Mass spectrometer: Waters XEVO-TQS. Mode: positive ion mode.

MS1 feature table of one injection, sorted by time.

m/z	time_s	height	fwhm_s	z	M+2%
362.555	366	4.2e6	12	-	-
371.324	366	3.9e6	24	-	-
359.675	368	1.1e7	20	-	-
361.595	368	5.6e6	22	-	-
362.619	368	5.4e6	22	-	-
237.995	368	4.7e6	20	-	-
362.811	368	4.4e6	24	-	-
361.787	368	4.4e6	14	-	-
360.251	370	1.7e7	24	-	-
361.211	370	1.3e7	20	-	-
359.355	370	1.2e7	22	-	-
99.737	370	1.1e7	59	-	-
359.419	370	1.0e7	29	-	-
359.931	370	8.2e6	41	-	-
145.695	370	7.7e6	12	-	-
145.759	370	6.9e6	37	-	-
361.851	370	5.4e6	27	-	-
362.747	370	5.4e6	29	-	-
361.915	370	5.1e6	29	-	-
362.363	370	4.8e6	14	-	-
361.531	370	4.7e6	33	-	-
233.578	372	2.1e7	27	-	-
234.026	372	2.1e7	16	-	-
361.147	372	1.8e7	18	-	-
144.287	372	1.8e7	6	-	-
145.375	372	1.6e7	10	-	-
358.202	372	1.4e7	29	-	-
233.258	372	1.1e7	20	-	-
147.359	372	9.1e6	10	-	-
360.059	372	8.3e6	24	-	-
328.503	374	8.8e7	14	-	-
328.439	374	8.6e7	12	-	-
329.079	374	8.5e7	14	-	-
329.143	374	8.0e7	14	-	-
328.375	374	7.9e7	12	-	-
328.310	374	6.6e7	12	-	-
327.286	374	6.3e7	14	-	-
326.262	374	6.2e7	12	-	-
329.207	374	5.7e7	14	-	-
342.776	374	4.9e7	6	-	-
